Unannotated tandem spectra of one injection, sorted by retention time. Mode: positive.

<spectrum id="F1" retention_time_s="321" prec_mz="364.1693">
<mz_array>105.0663 140.1061 148.1204 161.1346 162.0870 177.1601 179.1137 196.0618 227.0598 271.2401 321.1965 336.1601 343.2120 362.1223 362.1649 364.1642</mz_array>
<intensity_array>6 3 4 5 10 5 4 4 3 4 8 3 3 4 6 100</intensity_array>
</spectrum>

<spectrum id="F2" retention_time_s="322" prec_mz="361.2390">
<mz_array>109.0999 121.1053 135.1139 137.0983 140.1068 144.0819 159.1198 175.1487 194.0825 198.1151 233.0387 258.2128 275.1652 288.1369 317.1512 325.2519 329.2013 343.1647 343.2231 349.6703 350.6974 359.1934 359.2271 359.2706</mz_array>
<intensity_array>40 26 44 28 100 42 69 40 54 38 27 41 29 42 34 28 38 38 24 37 37 69 47 38</intensity_array>
</spectrum>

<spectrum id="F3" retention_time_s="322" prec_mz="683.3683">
<mz_array>98.0596 140.1062 141.1125 159.1198 234.0759 341.1538 342.1836 343.1782 343.2240 344.1780 345.1591 364.1738 376.2087 413.2684 414.6799</mz_array>
<intensity_array>13 100 12 8 7 5 14 10 16 22 6 5 5 9 9</intensity_array>
</spectrum>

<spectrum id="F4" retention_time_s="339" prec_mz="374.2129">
<mz_array>98.0593 121.0693 138.0875 139.9696 140.1071 141.1092 145.0978 149.0957 158.1125 172.0486 229.1571 231.1393 291.1570 306.2074 331.0435 335.1051 341.1611 372.2839</mz_array>
<intensity_array>5 6 6 7 100 10 5 4 9 6 7 6 4 13 6 7 8 12</intensity_array>
</spectrum>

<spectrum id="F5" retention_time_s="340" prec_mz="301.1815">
<mz_array>55.9661 159.1134 187.1113 213.1273 268.2342 279.0905 283.2113 298.1042 301.1771</mz_array>
<intensity_array>8 7 8 10 5 9 6 5 100</intensity_array>
</spectrum>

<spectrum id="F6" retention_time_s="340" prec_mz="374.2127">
<mz_array>96.0403 98.0616 105.0723 107.0857 121.0634 140.1070 141.1063 141.1391 155.1046 158.1175 167.1095 175.1513 176.9932 258.1390 306.2009 321.1142 353.7203</mz_array>
<intensity_array>7 5 6 6 7 100 10 8 6 7 7 6 7 8 11 7 7</intensity_array>
</spectrum>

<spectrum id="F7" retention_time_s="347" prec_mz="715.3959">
<mz_array>109.1019 123.0820 140.1067 141.1109 158.1204 260.1466 306.2089 307.2117 315.1163 341.1660 341.2093 342.1846 343.1833 343.2208 344.1902 344.2310 372.1368 373.1876 373.2330 374.2102 375.1349 375.2175 376.2090 377.2574 396.1860</mz_array>
<intensity_array>7 7 100 14 9 7 14 7 8 6 8 24 6 6 9 6 5 6 6 20 7 5 14 5 7</intensity_array>
</spectrum>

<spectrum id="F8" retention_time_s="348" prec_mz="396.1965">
<mz_array>105.0715 137.9933 162.0997 214.1416 229.1187 261.0294 299.0484 332.1522 343.1762 394.1809 396.1916</mz_array>
<intensity_array>4 5 5 4 4 6 4 5 8 8 100</intensity_array>
</spectrum>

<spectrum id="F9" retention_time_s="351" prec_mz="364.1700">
<mz_array>116.0602 131.0800 133.0994 140.1070 151.0073 153.0093 159.1125 162.0913 177.0880 196.0609 205.0636 241.0714 251.1376 253.1208 261.1186 296.9629 302.0969 308.1150 343.6740 361.6566 362.1511 362.2249 364.1647</mz_array>
<intensity_array>3 4 2 7 2 3 2 3 4 3 2 2 3 3 5 3 2 3 3 4 6 2 100</intensity_array>
</spectrum>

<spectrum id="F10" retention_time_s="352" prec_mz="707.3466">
<mz_array>260.1458 364.1641 365.1663 366.1610 367.1627 413.2645</mz_array>
<intensity_array>3 100 24 40 7 4</intensity_array>
</spectrum>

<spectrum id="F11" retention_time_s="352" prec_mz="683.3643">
<mz_array>100.0811 126.0693 140.1068 141.1113 291.1890 313.1343 339.1950 341.2103 342.1846 343.1862 344.1806 347.1855 364.1570 396.1830 501.2822 532.7294 555.2625 629.3835 683.3671</mz_array>
<intensity_array>4 4 100 11 6 5 5 13 32 5 9 3 8 5 5 4 4 4 7</intensity_array>
</spectrum>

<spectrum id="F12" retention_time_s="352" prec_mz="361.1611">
<mz_array>140.1065 141.1080 205.0539 241.0748 312.1486 316.1479 325.6862 340.8667 342.1862 343.1711 344.1748 352.1739 359.2265</mz_array>
<intensity_array>100 19 27 25 27 30 26 27 19 22 82 19 28</intensity_array>
</spectrum>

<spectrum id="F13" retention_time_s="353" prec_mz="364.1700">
<mz_array>93.0697 140.1046 162.0878 178.0564 181.1097 196.0609 197.1194 214.0733 215.0794 223.0608 313.2050 322.2123 335.1631 344.1534 362.1541 362.1910 364.1656</mz_array>
<intensity_array>2 6 5 2 2 2 2 2 2 2 2 3 2 2 2 2 100</intensity_array>
</spectrum>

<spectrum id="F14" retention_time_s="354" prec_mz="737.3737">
<mz_array>140.1072 150.0286 162.0910 236.1459 243.2305 363.1784 364.1625 365.1648 366.1600 368.2544 391.2807 393.1563 394.1799 395.1706 396.1908 397.1959 398.1333 398.1859 399.1547 399.1909 400.2075 400.2891 401.2358 409.2617 418.1461</mz_array>
<intensity_array>10 7 10 7 7 6 57 16 10 6 6 5 9 8 100 19 8 23 5 13 8 10 5 7 5</intensity_array>
</spectrum>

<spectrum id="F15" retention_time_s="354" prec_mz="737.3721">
<mz_array>140.1038 162.0885 249.1027 275.1240 343.1668 364.1638 365.1661 366.1642 367.1656 368.1715 374.2021 375.2071 392.2132 393.2496 394.1733 394.2241 396.1915 396.2857 397.1916 398.1483 398.1897 399.1917 562.7960 650.3234 737.3686</mz_array>
<intensity_array>5 9 4 5 4 60 15 13 6 5 4 3 3 6 6 3 100 3 32 7 47 15 5 3 5</intensity_array>
</spectrum>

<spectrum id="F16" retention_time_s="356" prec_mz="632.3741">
<mz_array>99.0809 140.1066 177.1313 202.7774 289.1684 291.1234 291.1937 291.8409 292.1971 293.1303 293.1742 293.2100 294.2209 313.2056 346.2067 364.1694 366.1645 479.2128 491.7196</mz_array>
<intensity_array>6 11 6 6 4 5 100 6 35 7 6 18 8 5 5 10 8 5 7</intensity_array>
</spectrum>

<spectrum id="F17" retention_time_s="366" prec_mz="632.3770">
<mz_array>140.1132 143.0883 276.7893 289.1553 290.8706 291.1928 292.1954 293.1385 293.2119 294.2120 296.2416 315.1954 336.2507 336.2821 362.2012 364.1599 365.1329 365.1705 366.1580 413.2566</mz_array>
<intensity_array>7 4 5 5 5 100 26 4 28 8 4 4 4 5 5 14 6 6 6 4</intensity_array>
</spectrum>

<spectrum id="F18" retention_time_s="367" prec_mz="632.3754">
<mz_array>291.1937 292.1960 293.2074 364.1683 365.1692 366.1615</mz_array>
<intensity_array>100 11 10 6 6 7</intensity_array>
</spectrum>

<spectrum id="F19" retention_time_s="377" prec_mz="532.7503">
<mz_array>97.9951 123.0773 140.1057 150.1043 168.0828 177.0903 189.1214 214.0726 223.0651 242.1295 251.1325 260.1440 276.1575 279.1499 295.0588 307.1630 325.1766 325.6870 330.1754 334.1869 335.1710 352.1845 353.1754 361.1548 361.6582 362.1597 362.6571 363.1578 364.1583 380.1742 416.1519 430.7032 431.2039 510.2505 516.3555 528.2595</mz_array>
<intensity_array>16 29 100 18 12 15 13 20 15 21 56 33 12 14 16 12 14 13 12 15 15 12 22 55 38 89 26 28 12 22 14 32 18 23 16 18</intensity_array>
</spectrum>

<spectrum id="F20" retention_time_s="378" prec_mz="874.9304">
<mz_array>140.1050 251.1295 334.6826 343.6665 352.1743 353.1656 354.1669 361.1577 361.6587 362.1544 362.6555 363.1563 364.1659 365.6965 430.7128 431.7050 432.2680 438.6925 531.2300 531.7448 532.2449 532.7425 532.8029 533.2470 533.7392 534.2439 534.7366 538.2812 546.7712 702.3259 702.8301 703.3307 703.8276 704.3268 704.8300 705.3356</mz_array>
<intensity_array>10 6 5 10 7 5 5 100 34 74 25 18 10 5 7 10 6 5 5 45 22 68 6 24 21 22 12 6 5 23 12 34 25 21 23 6</intensity_array>
</spectrum>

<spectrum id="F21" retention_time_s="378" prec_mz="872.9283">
<mz_array>330.6680 343.1635 352.1718 353.3122 361.1559 361.6564 362.1556 362.6572 363.1541 363.6551 364.1562 366.1622 430.7009 431.2098 431.6999 527.3015 529.2941 531.7433 532.1834 532.2491 532.7442 533.2441 533.7440 534.2454 534.7388 535.7419 536.1790 702.3287 702.8319 703.3320 703.8346 704.3310 704.8381 705.3285 705.8323 706.3297</mz_array>
<intensity_array>12 9 9 7 100 76 94 57 33 10 14 9 14 8 10 7 7 70 14 69 90 57 40 17 7 9 8 31 40 42 34 32 15 23 10 7</intensity_array>
</spectrum>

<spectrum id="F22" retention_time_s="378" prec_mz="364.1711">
<mz_array>123.0800 140.1073 141.1113 149.0573 151.0090 159.0513 159.0821 162.0887 177.0587 177.0918 178.0556 196.0657 200.0596 205.0317 205.0543 206.0664 214.0757 223.0635 227.0562 241.0755 251.1369 259.0839 325.1820 325.6829 334.6867 343.1624 343.6745 344.1678 352.1720 353.1719 353.6678 361.1530 361.6571 362.1567 362.6561 364.1661</mz_array>
<intensity_array>1 5 1 1 1 1 1 1 1 2 1 1 1 1 1 1 1 2 1 1 2 1 1 1 1 1 1 2 1 1 2 1 1 7 3 100</intensity_array>
</spectrum>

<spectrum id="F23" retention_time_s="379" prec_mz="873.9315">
<mz_array>140.1071 325.1765 329.6728 330.1676 343.1641 344.1644 344.6711 352.1743 361.1571 361.6584 362.1567 362.6571 363.1573 363.6581 382.6758 431.2040 432.2072 531.7446 532.2455 532.7438 533.2445 533.7451 534.2473 534.7432 535.2395 535.7324 702.3314 702.8322 703.3300 703.8339 704.3296 704.8317 705.3256 705.8369 706.3315 707.3422</mz_array>
<intensity_array>12 7 5 7 12 5 5 6 100 44 81 34 33 6 4 5 5 56 27 56 38 20 22 8 4 5 41 22 50 32 29 20 9 7 10 4</intensity_array>
</spectrum>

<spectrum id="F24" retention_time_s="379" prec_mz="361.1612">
<mz_array>98.0616 123.0798 140.1075 141.1101 149.0568 158.0653 161.0672 169.0179 177.0607 177.0891 178.0572 186.0945 187.0241 196.0642 205.0514 214.0745 223.0637 232.0803 241.0348 241.0763 251.1411 259.0880 260.1324 277.0954 291.1016 335.1554 336.1707 342.1794 343.1699 343.6729 344.1571 345.1546 352.1746 353.1764 358.6863 361.1566</mz_array>
<intensity_array>4 5 71 10 3 4 5 4 4 7 6 5 4 6 5 6 8 6 5 11 5 10 4 4 3 3 4 8 17 5 10 4 8 6 4 100</intensity_array>
</spectrum>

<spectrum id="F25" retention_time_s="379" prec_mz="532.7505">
<mz_array>123.0795 140.1079 149.1012 168.0845 177.0916 186.0944 196.0677 216.0787 241.0783 242.1313 251.1348 259.0888 260.1396 325.1810 325.6874 334.1873 343.1662 344.1560 353.1728 361.1571 361.6575 362.1585 362.6591 363.1576 380.1299 380.1776 383.1662 398.1421 399.1377 400.1421 416.1525 417.1483 431.2080 510.2556 528.2621 532.7443</mz_array>
<intensity_array>7 70 7 8 21 11 10 6 13 16 10 7 26 12 8 12 18 7 9 48 30 60 10 12 9 27 6 10 10 6 12 8 19 11 9 100</intensity_array>
</spectrum>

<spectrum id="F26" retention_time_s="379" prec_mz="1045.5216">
<mz_array>361.1572 361.6584 362.1558 362.6563 363.1532 364.1658 365.1678 366.1626 367.1657 531.7448 532.2461 532.7452 533.2460 533.7446 534.2440 534.7415 702.3307 702.8340 703.3313 703.8341 704.3322 704.8310 705.3389 705.8293 706.3424 707.3375 708.3417 874.9198</mz_array>
<intensity_array>24 7 21 4 3 100 16 22 4 30 25 40 19 16 6 4 10 10 23 18 17 9 21 5 9 9 4 3</intensity_array>
</spectrum>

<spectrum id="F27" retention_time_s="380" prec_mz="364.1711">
<mz_array>105.0703 121.9901 140.1064 159.0481 161.0616 162.0905 163.0931 168.0885 177.0893 178.0564 196.0670 214.0766 223.0618 232.0884 241.0773 251.1383 259.0848 269.1231 270.1165 308.1115 325.6888 334.1836 343.1696 343.6643 344.1658 344.6736 352.1722 352.6765 353.1766 353.6805 361.1577 361.6613 362.1559 362.3457 362.6571 364.1661</mz_array>
<intensity_array>1 1 4 1 1 4 1 1 1 1 1 2 1 1 1 1 2 1 1 1 1 1 1 1 2 1 2 1 2 1 1 3 4 1 3 100</intensity_array>
</spectrum>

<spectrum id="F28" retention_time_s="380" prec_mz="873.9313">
<mz_array>140.1074 232.1407 251.1356 260.1376 343.1713 343.6719 344.6669 361.1567 361.6580 362.1558 362.6572 363.1550 363.6557 364.1569 366.1779 430.7017 431.2157 431.7103 530.2643 531.7457 532.2471 532.7424 533.2455 533.7415 534.2459 534.7375 535.2442 702.3290 702.8326 703.3296 703.8352 704.3265 704.8332 705.3292 705.8298 706.8401</mz_array>
<intensity_array>11 5 4 7 12 5 7 100 44 78 23 21 8 5 7 11 7 5 4 46 30 43 30 34 16 9 8 26 13 41 23 26 20 19 7 5</intensity_array>
</spectrum>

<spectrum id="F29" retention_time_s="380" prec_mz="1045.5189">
<mz_array>361.1584 361.6582 362.1563 362.6575 364.1654 365.1695 366.1618 367.1654 531.7448 532.2455 532.7448 533.2463 533.7428 534.2426 534.7403 702.3328 702.8345 703.3315 703.8349 704.3333 704.8348 705.3399 705.8320 706.3418 707.3351 708.3394 873.9169 874.4209 874.9196</mz_array>
<intensity_array>18 8 13 6 100 14 25 5 25 15 29 20 14 5 4 13 12 21 13 13 8 19 4 7 8 3 4 3 3</intensity_array>
</spectrum>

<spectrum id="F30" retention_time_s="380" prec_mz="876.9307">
<mz_array>140.1058 232.1424 343.1721 343.6762 344.6604 352.1743 352.6729 361.1570 361.6587 362.1548 362.6576 363.1535 364.1615 382.6723 404.1563 430.7023 431.7029 432.7034 531.6257 531.7448 532.2447 532.7435 533.2472 533.7426 534.2379 534.7482 535.2415 538.3015 702.3345 702.8317 703.3289 703.8353 704.3305 704.8288 705.3293 705.8258</mz_array>
<intensity_array>13 7 9 6 5 10 6 100 68 87 35 18 6 7 6 7 12 7 6 24 33 60 42 31 21 8 5 6 17 21 35 22 38 23 16 13</intensity_array>
</spectrum>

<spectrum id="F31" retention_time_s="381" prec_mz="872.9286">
<mz_array>140.1078 343.1644 343.6737 352.1727 356.6891 361.1574 361.6592 362.1569 362.6573 363.1573 363.6531 364.1596 364.6516 366.1639 381.6729 430.7101 431.7046 432.1963 432.6913 525.2565 528.2009 529.2292 531.7465 532.2485 532.7439 533.2444 533.7388 534.2478 534.7518 535.2489 702.3433 703.3451 703.8329 704.3278 704.8303 705.3303</mz_array>
<intensity_array>8 4 4 5 4 100 44 60 28 24 8 7 6 5 5 6 7 5 6 4 4 4 31 18 24 24 16 11 6 5 5 6 11 8 5 9</intensity_array>
</spectrum>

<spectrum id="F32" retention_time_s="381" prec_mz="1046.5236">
<mz_array>361.1581 361.6576 364.1659 365.1688 366.1625 367.1652 531.7436 532.2463 532.7439 533.2474 533.7419 534.2444 702.3353 702.8361 703.3303 703.8350 704.3303 704.8334 705.3394 706.3442 707.3374 708.3375 709.3370</mz_array>
<intensity_array>8 5 100 22 31 4 12 6 11 9 5 5 3 5 8 6 4 4 14 7 14 4 3</intensity_array>
</spectrum>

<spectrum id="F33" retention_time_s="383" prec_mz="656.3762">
<mz_array>61.0707 140.1066 162.0911 247.0732 315.1932 316.1981 317.2093 318.2205 331.1604 364.1676 365.1709 483.2717 547.6743</mz_array>
<intensity_array>4 9 3 3 100 29 18 6 6 8 4 3 3</intensity_array>
</spectrum>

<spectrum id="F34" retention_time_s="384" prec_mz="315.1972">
<mz_array>105.0722 129.0641 135.1252 141.0681 144.0911 155.0867 156.0115 156.0935 171.1211 179.0921 182.0022 189.1666 313.2334 315.1939</mz_array>
<intensity_array>2 2 3 5 2 2 3 4 3 3 3 3 11 100</intensity_array>
</spectrum>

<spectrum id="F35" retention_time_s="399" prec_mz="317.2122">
<mz_array>97.0711 107.0852 131.0814 141.0651 143.0880 150.8949 151.1091 155.1112 167.0869 170.9678 171.1149 187.1120 201.1243 221.0787 235.1357 265.0159 283.2137 301.2176 315.1918 317.2092</mz_array>
<intensity_array>5 10 5 6 11 7 6 7 8 7 5 6 9 6 7 7 7 8 14 100</intensity_array>
</spectrum>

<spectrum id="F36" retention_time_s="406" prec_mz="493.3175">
<mz_array>146.1279 153.0674 293.2100 335.0331 455.1365 493.3107</mz_array>
<intensity_array>7 7 5 7 7 100</intensity_array>
</spectrum>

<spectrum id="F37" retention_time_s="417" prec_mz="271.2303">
<mz_array>95.0858 105.0704 107.0845 108.0906 109.0986 113.0959 121.0993 123.1147 124.1279 125.0951 127.1125 133.1004 137.0950 147.1204 148.1301 149.1332 151.1120 151.1465 161.1356 163.1464 165.1274 171.1387 175.1506 179.1421 193.1969 207.2080 209.1857 217.1961 225.2218 229.2148 235.2048 236.2094 247.2801 253.2168 254.2203 271.2268</mz_array>
<intensity_array>11 6 6 5 15 24 5 9 5 8 8 10 6 11 5 6 11 8 7 8 10 19 10 14 7 11 5 44 30 5 19 10 7 49 8 100</intensity_array>
</spectrum>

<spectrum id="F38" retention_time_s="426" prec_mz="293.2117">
<mz_array>71.9820 91.0550 93.0706 95.0846 105.0689 107.0862 109.1005 111.0795 121.1004 131.0814 133.1028 135.1150 145.0958 149.1312 151.1116 152.1142 158.1080 159.1186 161.1350 163.1108 167.1047 177.1273 179.1432 180.1451 181.1245 211.1406 221.1471 235.1721 237.1083 241.1916 249.2197 259.2062 277.2168 278.2168 279.1907 293.2074</mz_array>
<intensity_array>7 12 6 14 15 25 10 11 10 7 17 24 6 20 15 7 7 9 16 28 8 10 93 29 7 7 10 15 7 7 9 13 100 18 8 59</intensity_array>
</spectrum>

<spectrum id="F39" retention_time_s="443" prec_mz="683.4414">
<mz_array>200.0683 217.1238 223.0898 225.0367 234.1429 251.1418 277.1076 341.2678 351.2080 351.6890 361.1432 363.3118 364.6701 396.2849 412.1406 413.2778 580.2940 644.3674 680.3610</mz_array>
<intensity_array>78 95 75 75 72 75 81 51 72 72 53 86 75 78 72 77 86 100 59</intensity_array>
</spectrum>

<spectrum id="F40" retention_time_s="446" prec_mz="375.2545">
<mz_array>105.0713 133.1025 152.0513 205.0547 227.0551 259.1356 313.1983 319.2181 320.1599 335.1881 353.1951 373.2368 375.2504</mz_array>
<intensity_array>9 9 5 5 7 5 4 7 6 5 5 13 100</intensity_array>
</spectrum>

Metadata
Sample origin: Cyanobacteria
Mass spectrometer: maXis
Preparation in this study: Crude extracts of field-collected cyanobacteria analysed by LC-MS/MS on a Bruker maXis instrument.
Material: field-collected marine cyanobacteria crude extract
Method: maXis LC-MS/MS
Project: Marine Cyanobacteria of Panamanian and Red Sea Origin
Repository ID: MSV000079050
